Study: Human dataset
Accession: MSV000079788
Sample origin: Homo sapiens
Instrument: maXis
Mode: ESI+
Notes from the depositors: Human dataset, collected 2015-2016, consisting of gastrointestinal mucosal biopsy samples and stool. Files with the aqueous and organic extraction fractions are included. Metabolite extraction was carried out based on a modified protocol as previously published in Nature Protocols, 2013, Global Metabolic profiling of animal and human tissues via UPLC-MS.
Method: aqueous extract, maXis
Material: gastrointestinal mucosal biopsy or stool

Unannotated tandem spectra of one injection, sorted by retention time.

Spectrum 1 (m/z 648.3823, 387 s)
102.0661[45], 124.0797[44], 129.1057[20], 131.0645[23], 133.0852[95], 139.0292[20], 144.0745[69], 146.0920[100], 166.0896[67], 172.1016[18], 174.0749[21], 177.1113[74], 188.1044[28], 189.0451[19], 196.0909[21], 218.0969[20], 265.1685[19], 276.1526[19], 277.0936[21], 481.2604[25], 560.7886[17], 623.3423[18]

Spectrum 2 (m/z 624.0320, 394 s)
477.9889[5], 540.0056[14], 558.0156[5], 622.0288[100]

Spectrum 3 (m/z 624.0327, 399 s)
393.9694[3], 477.9889[5], 540.0050[12], 558.0142[4], 622.0288[100]

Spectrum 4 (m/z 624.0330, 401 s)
393.9704[3], 477.9875[6], 540.0057[13], 558.0154[4], 622.0287[100]

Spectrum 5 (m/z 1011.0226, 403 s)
103.0527[29], 120.0807[100], 129.1014[58], 216.0981[29], 242.1485[34], 259.1022[33], 277.1166[27], 356.1413[36], 391.1678[33], 403.1691[25], 630.9245[30], 698.7372[26], 716.9442[25], 717.4453[32], 823.4954[58], 824.0117[42], 840.3712[31], 889.0089[25], 889.5237[33], 939.5483[34], 953.4550[30], 996.5752[31]

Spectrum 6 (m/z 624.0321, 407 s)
393.9699[4], 477.9875[4], 540.0057[12], 558.0170[4], 622.0286[100]

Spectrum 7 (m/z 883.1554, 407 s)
102.0530[29], 120.0794[100], 129.1012[60], 136.0743[22], 159.0763[27], 173.1278[21], 187.1438[28], 201.1229[24], 205.0997[23], 216.0972[54], 231.1008[23], 242.1499[26], 259.1064[46], 356.1420[25], 716.4399[52], 716.9421[28], 717.4465[29], 772.9841[22], 773.4822[24], 823.4945[27], 824.0058[43], 824.5125[30]

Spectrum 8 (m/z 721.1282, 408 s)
101.0685[29], 101.1065[30], 120.0825[27], 129.0660[27], 129.1022[100], 136.0722[24], 141.1017[41], 159.0904[24], 169.0958[32], 178.1310[28], 187.1432[25], 198.1214[43], 214.1553[25], 216.0933[25], 217.0823[25], 217.1363[27], 298.1387[26], 301.1124[25], 583.3151[24], 621.2448[26], 630.9435[26], 717.3545[27]

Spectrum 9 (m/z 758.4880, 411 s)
110.0726[37], 120.0801[26], 129.1022[100], 136.0751[39], 137.0814[19], 138.0546[20], 159.0922[20], 173.1282[19], 197.1334[29], 215.1334[28], 240.0941[20], 242.1727[21], 263.1071[22], 282.1036[31], 283.1519[20], 287.1006[24], 295.1796[29], 312.1576[20], 357.1738[22], 412.2201[19], 610.0723[19], 709.8682[19]

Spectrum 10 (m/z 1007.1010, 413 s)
102.0579[31], 120.0803[100], 121.0824[36], 129.1017[68], 186.1268[39], 215.1395[26], 216.0969[35], 227.1006[35], 242.1499[25], 259.1068[28], 477.2398[26], 712.3277[27], 716.4386[29], 716.9424[27], 773.4805[23], 823.4938[37], 824.0094[28], 840.3828[32], 889.0312[27], 940.5449[31], 953.4713[36], 997.0863[37]

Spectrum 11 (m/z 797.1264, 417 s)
110.0690[62], 120.0800[61], 129.1019[100], 130.0652[36], 157.0968[32], 159.0910[38], 159.1136[28], 173.1259[27], 175.1219[23], 185.1620[33], 201.1246[25], 209.1002[28], 213.0880[32], 277.1196[24], 284.1228[25], 287.1445[28], 296.1335[27], 322.1872[24], 348.1612[28], 457.2492[29], 527.7884[25], 767.4377[26]

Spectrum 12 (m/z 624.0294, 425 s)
393.9694[3], 455.9855[4], 475.9932[3], 477.9888[6], 540.0067[14], 558.0177[5], 622.0287[100]

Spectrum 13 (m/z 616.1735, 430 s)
406.8009[2], 496.1690[2], 497.1375[1], 498.1461[3], 499.1489[1], 499.1769[2], 499.9253[1], 555.1654[4], 556.1639[3], 557.1613[43], 558.1645[17], 559.1711[4], 614.1808[10], 616.1747[100]

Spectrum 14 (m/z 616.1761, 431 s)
498.1464[4], 555.1693[3], 556.1760[1], 557.1619[39], 558.1628[18], 559.1653[4], 614.1767[7], 616.1740[100]

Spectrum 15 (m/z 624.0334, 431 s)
477.9886[5], 540.0056[14], 558.0154[4], 622.0280[100]

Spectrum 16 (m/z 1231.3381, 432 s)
120.0786[16], 129.0637[14], 129.1039[20], 136.0748[26], 137.0859[13], 138.0515[14], 498.1376[14], 569.1741[12], 571.1769[20], 598.1685[13], 613.5107[12], 614.1768[13], 615.1652[100], 616.1696[61], 617.1709[22], 622.0275[15], 657.3243[12], 767.9421[12], 804.9263[13], 841.3249[12], 958.9951[13], 1231.3539[44]

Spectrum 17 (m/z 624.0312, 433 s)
393.9687[4], 475.9920[4], 477.9889[4], 540.0047[12], 558.0167[5], 622.0290[100]

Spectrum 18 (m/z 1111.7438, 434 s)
120.0790[41], 121.0864[23], 136.0744[22], 227.0993[32], 228.1319[30], 244.0930[100], 245.0951[22], 246.1074[34], 299.1040[24], 312.1520[25], 313.1122[23], 357.1425[59], 357.1766[25], 358.1721[22], 359.1133[26], 360.1396[28], 399.1757[22], 422.1557[32], 470.1989[30], 470.2257[25], 488.1989[23], 588.2992[24]

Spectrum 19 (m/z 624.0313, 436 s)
393.9710[3], 475.9921[3], 477.9870[5], 540.0046[12], 558.0140[4], 622.0283[100]

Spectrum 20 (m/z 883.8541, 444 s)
110.0710[35], 120.0808[74], 129.1022[100], 136.0746[44], 159.0860[25], 169.1335[33], 173.1281[34], 187.0730[53], 199.1786[26], 201.1007[34], 201.1277[31], 231.1228[27], 240.1220[26], 265.1184[28], 284.1186[36], 342.6846[26], 349.1586[27], 370.1569[33], 397.2026[29], 630.4211[27], 716.9258[28], 848.4235[27]

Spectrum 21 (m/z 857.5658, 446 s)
120.0823[41], 129.1012[100], 130.0629[25], 136.0751[33], 159.0912[38], 173.0585[19], 185.1275[19], 187.0642[20], 201.1221[22], 228.1127[23], 240.1324[22], 243.1489[18], 249.1273[19], 258.1513[25], 274.1064[22], 296.1205[20], 337.1490[23], 343.1319[20], 353.1843[20], 549.3005[20], 629.3521[18], 649.3484[22]

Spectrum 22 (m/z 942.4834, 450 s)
110.0709[17], 120.0802[100], 129.1023[20], 130.0624[20], 136.0695[15], 159.0932[20], 199.0634[15], 226.0822[15], 228.1347[15], 231.1208[20], 242.1467[24], 247.1404[15], 356.1409[16], 362.1126[17], 412.2534[16], 475.2558[16], 520.2037[18], 566.2848[15], 582.2713[16], 720.5173[15], 773.5026[17], 823.4909[16]

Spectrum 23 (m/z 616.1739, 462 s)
167.0710[2], 247.9252[3], 273.0332[2], 306.0659[2], 326.1873[2], 337.1950[3], 339.8425[2], 367.0808[2], 374.7621[2], 436.9427[2], 477.8538[3], 498.1577[7], 520.2368[2], 540.0009[2], 544.1335[2], 555.1682[4], 557.1625[36], 558.1613[19], 559.1691[5], 560.1749[3], 614.1714[7], 616.1757[100]

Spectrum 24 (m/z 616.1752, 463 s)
110.0717[2], 111.0413[2], 173.0585[2], 237.7409[2], 382.8617[2], 390.9022[3], 405.0840[2], 428.4108[3], 496.2035[2], 498.1442[9], 540.0100[3], 548.3331[2], 555.1764[2], 556.1629[3], 557.1627[40], 557.9988[3], 558.1697[21], 559.1718[4], 563.9147[2], 572.1224[2], 614.1819[11], 616.1746[100]

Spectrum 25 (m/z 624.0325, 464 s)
393.9703[3], 477.9901[5], 540.0051[13], 558.0154[4], 622.0284[100], 624.0325[3]

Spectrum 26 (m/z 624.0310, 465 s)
393.9707[3], 477.9885[5], 540.0053[12], 558.0152[4], 622.0285[100]

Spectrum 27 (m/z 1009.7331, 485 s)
101.0716[33], 120.0794[85], 129.1024[80], 136.0753[100], 138.0524[45], 156.0470[36], 185.1229[42], 211.1427[48], 221.1278[38], 242.1462[45], 244.0930[66], 249.1250[37], 258.1068[32], 314.1190[44], 315.1280[79], 427.1942[31], 454.2284[46], 472.2529[34], 525.2630[35], 631.3258[33], 794.3998[52], 907.4797[43]

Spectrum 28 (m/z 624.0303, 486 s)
475.9931[3], 477.9892[4], 540.0059[13], 558.0164[4], 622.0288[100]

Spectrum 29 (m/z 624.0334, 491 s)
393.9693[3], 455.9859[3], 475.9922[3], 477.9882[6], 540.0043[11], 558.0146[4], 622.0287[100], 624.0291[3]

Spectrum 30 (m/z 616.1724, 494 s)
130.0481[8], 213.0139[11], 313.0974[10], 337.8714[9], 365.3517[9], 432.2916[9], 434.2635[9], 440.8703[8], 465.4149[8], 496.8729[9], 499.1602[8], 522.5726[9], 538.0914[9], 546.0423[9], 557.1588[42], 558.1594[35], 565.8916[9], 572.1392[13], 587.1606[9], 606.2270[9], 614.1728[10], 616.1761[100]

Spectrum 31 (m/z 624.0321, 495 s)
393.9708[3], 477.9881[7], 540.0048[13], 558.0162[5], 622.0295[100]

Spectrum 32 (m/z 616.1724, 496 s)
124.0809[7], 208.8431[6], 351.3077[6], 354.8192[7], 396.1848[6], 419.1761[7], 422.8718[7], 440.3191[6], 450.0781[6], 469.0933[6], 478.4719[7], 486.1689[6], 512.4900[7], 536.9745[6], 555.1769[7], 557.1575[30], 558.1698[15], 567.7872[6], 582.0361[6], 613.8858[6], 614.1768[10], 616.1747[100]

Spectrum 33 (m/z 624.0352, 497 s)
477.9885[4], 540.0057[13], 558.0145[4], 622.0285[100]

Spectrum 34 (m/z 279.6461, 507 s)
98.9835[14], 104.1066[62], 112.9916[51], 118.9193[25], 124.9995[59], 131.0031[26], 136.9308[44], 154.9411[26], 156.8895[18], 162.9455[67], 163.9513[20], 166.0637[21], 172.9473[20], 180.9563[48], 184.0727[100], 192.9538[34], 198.9714[30], 210.9665[26], 214.9581[17], 228.9796[25], 240.0982[14], 254.9881[14]

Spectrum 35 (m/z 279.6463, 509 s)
96.0404[13], 102.9169[17], 104.1067[52], 112.9891[64], 118.9193[18], 125.0014[17], 135.9236[26], 136.9300[74], 154.9401[16], 156.8880[21], 158.0435[13], 162.9453[67], 163.9536[17], 180.9566[28], 181.0236[15], 184.0743[100], 192.9583[19], 198.9687[22], 199.9727[18], 210.9647[21], 240.0929[18], 254.9919[21]

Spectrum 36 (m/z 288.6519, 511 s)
98.9865[22], 104.1065[27], 118.9187[17], 124.9987[32], 136.9302[27], 149.0285[12], 154.9393[27], 162.9458[28], 165.0220[14], 166.0644[19], 180.9545[39], 181.0224[22], 181.9648[22], 184.0720[100], 184.9570[13], 191.0119[14], 199.9333[12], 240.0986[36], 249.1836[21], 252.9502[15], 257.9986[15], 259.9990[12]

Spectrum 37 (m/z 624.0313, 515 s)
393.9699[3], 475.9943[4], 477.9888[4], 540.0059[11], 558.0160[5], 622.0289[100], 624.0311[3]

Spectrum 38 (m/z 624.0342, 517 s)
455.9861[4], 475.9950[4], 477.9887[6], 540.0053[14], 558.0153[5], 622.0289[100]

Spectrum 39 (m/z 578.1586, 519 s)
104.1062[100], 112.9894[23], 136.9323[20], 162.9470[37], 180.9556[27], 184.0722[53], 268.1445[20], 277.1516[26], 295.1980[33], 312.0735[24], 314.0725[20], 331.2235[27], 437.2040[22], 440.6898[25], 449.1972[33], 459.2532[20], 475.2202[27], 478.2565[35], 478.3296[24], 482.7393[41], 493.2222[21], 534.2849[40]

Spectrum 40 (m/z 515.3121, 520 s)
104.1066[45], 146.9810[19], 162.9462[4], 184.0724[9], 240.1002[3], 313.2732[18], 314.2770[4], 316.9501[3], 415.2187[3], 449.1941[5], 459.2462[100], 460.2520[10], 478.2588[3], 478.3265[9], 485.7699[4]

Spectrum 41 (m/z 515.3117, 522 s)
104.1067[46], 125.0034[6], 146.9804[22], 162.9477[11], 176.9879[4], 180.9591[4], 184.0708[7], 212.0484[4], 240.1018[5], 258.0771[5], 260.9252[6], 313.2714[32], 415.2234[7], 437.1999[4], 449.1999[6], 459.2456[100], 460.2483[14], 475.2162[4], 478.3235[9], 479.3318[6], 485.7693[4], 486.2737[4]

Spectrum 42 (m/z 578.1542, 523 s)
68.9818[45], 104.1087[66], 112.9883[47], 162.9474[56], 180.9622[67], 184.0735[100], 188.0363[45], 192.9613[53], 236.9841[69], 240.0963[74], 259.1427[47], 268.1562[70], 277.1533[60], 313.2010[58], 336.1105[47], 431.1781[86], 432.1841[48], 459.2433[53], 478.2618[54], 479.2626[48], 482.7336[46], 534.2832[55]

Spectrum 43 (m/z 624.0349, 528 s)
393.9695[3], 477.9879[6], 540.0052[14], 558.0167[5], 622.0296[100]

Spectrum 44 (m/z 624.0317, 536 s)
477.9881[5], 540.0053[14], 558.0178[4], 622.0289[100]

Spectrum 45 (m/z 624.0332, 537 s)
455.9861[4], 475.9936[4], 477.9897[6], 540.0058[13], 558.0178[5], 622.0289[100], 624.0304[3]

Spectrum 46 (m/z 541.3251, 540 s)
104.1047[46], 146.9810[42], 228.9642[12], 230.9317[12], 233.1511[12], 264.0646[16], 279.2808[15], 286.1306[13], 289.9440[20], 297.9179[13], 321.2104[12], 340.1546[12], 350.8565[13], 385.1199[12], 388.2507[13], 394.9499[13], 418.1541[15], 447.6828[13], 457.1928[16], 485.2599[100], 511.7869[13], 525.2971[13]

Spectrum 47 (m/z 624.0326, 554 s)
477.9889[6], 540.0048[13], 558.0148[4], 622.0284[100]

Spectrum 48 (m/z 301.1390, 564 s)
104.1070[32], 105.1125[15], 112.9895[30], 118.9202[25], 130.0226[15], 136.9299[57], 154.9398[48], 162.9448[21], 163.0143[19], 172.9493[16], 180.9579[20], 184.0715[100], 185.0715[20], 192.9550[24], 193.1275[19], 210.9671[21], 211.9668[19], 222.0229[17], 228.9804[20], 231.0076[15], 258.0411[15], 299.3430[19]

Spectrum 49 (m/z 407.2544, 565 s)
95.0827[13], 97.9910[13], 105.1344[11], 107.0820[11], 112.9988[79], 121.0992[12], 122.1048[10], 126.0061[11], 135.1117[12], 136.0445[13], 136.9230[12], 142.1561[11], 149.1300[21], 159.9584[12], 159.9809[12], 160.9846[12], 169.0256[100], 170.0219[18], 171.0206[14], 196.9604[11], 276.0971[12], 376.9540[12]

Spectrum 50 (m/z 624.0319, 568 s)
475.9904[3], 477.9873[5], 540.0058[12], 558.0153[4], 622.0289[100], 624.0304[3]

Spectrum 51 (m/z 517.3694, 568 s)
155.0083[4], 163.0517[5], 182.9299[4], 184.0865[5], 223.9597[4], 233.0357[4], 240.9552[7], 267.8459[4], 277.9089[5], 286.9864[5], 302.8401[5], 317.8699[4], 332.8238[4], 341.3120[4], 342.9022[4], 349.1885[4], 387.8667[4], 395.2072[4], 449.0613[5], 487.4822[4], 515.7348[5], 517.3718[100]

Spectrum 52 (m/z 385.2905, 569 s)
133.0666[10], 189.0038[5], 210.9278[6], 211.8857[6], 240.8474[5], 241.9792[6], 245.9333[6], 272.8427[5], 281.9179[5], 285.8883[5], 287.0572[5], 289.9983[5], 293.9465[6], 299.0148[7], 299.9999[5], 302.0026[5], 303.2594[5], 305.1129[5], 344.9100[5], 355.9650[5], 383.2748[6], 385.2905[100]

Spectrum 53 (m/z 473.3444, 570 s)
111.0812[3], 129.0560[4], 153.0545[3], 166.9940[3], 170.0790[3], 187.0607[3], 201.0199[4], 212.0247[3], 213.0373[3], 222.9095[3], 249.0109[3], 260.8373[3], 313.1862[5], 314.0845[3], 327.0977[3], 340.9590[3], 341.8674[3], 380.1641[3], 431.2126[3], 433.9612[3], 471.2498[3], 473.3421[100]

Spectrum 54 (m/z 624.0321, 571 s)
475.9924[3], 477.9878[5], 540.0048[13], 558.0157[5], 622.0284[100]

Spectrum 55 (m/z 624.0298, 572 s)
477.9894[4], 540.0049[11], 558.0131[4], 622.0287[100]

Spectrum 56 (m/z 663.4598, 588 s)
177.0347[11], 185.0735[11], 186.0848[10], 240.1130[13], 323.1754[11], 324.9775[12], 340.8673[11], 367.9741[11], 375.0323[11], 390.9615[11], 465.5099[13], 498.0588[15], 517.2095[10], 523.5112[13], 533.5539[11], 537.1826[14], 542.0276[15], 546.7920[10], 593.1129[12], 602.0099[10], 622.0264[48], 663.4678[100]

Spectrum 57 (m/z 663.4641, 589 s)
120.0899[7], 127.0965[7], 135.1171[8], 168.9518[8], 256.9466[8], 270.8608[9], 272.0905[9], 315.9072[7], 353.1943[8], 421.8987[7], 433.0124[7], 458.5241[10], 469.3566[8], 495.2384[8], 505.9603[7], 540.0000[9], 542.6393[8], 569.1638[8], 577.2019[8], 622.0291[45], 640.9893[7], 663.4651[100]

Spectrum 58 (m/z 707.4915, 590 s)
171.1448[7], 174.9962[7], 193.1081[6], 418.9441[7], 431.8824[7], 449.2324[7], 453.9373[7], 456.1704[7], 457.1230[7], 472.0206[7], 482.1754[7], 499.5432[9], 513.4684[9], 518.7086[9], 530.1893[7], 571.2595[7], 581.8300[7], 582.9443[7], 621.0251[7], 622.0233[12], 643.9990[7], 707.4918[100]

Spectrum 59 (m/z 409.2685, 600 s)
58.0594[10], 94.9960[10], 112.9988[100], 123.9946[9], 135.0824[10], 139.0140[14], 163.1483[9], 169.0264[90], 169.0620[9], 172.8597[9], 195.1768[10], 202.9490[9], 224.0371[9], 227.1039[9], 234.2130[10], 266.0574[9], 313.8694[10], 322.0314[12], 323.1681[9], 339.2346[9], 364.8690[10], 365.0592[9]

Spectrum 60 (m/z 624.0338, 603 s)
477.9903[4], 540.0047[10], 558.0168[5], 622.0288[100]
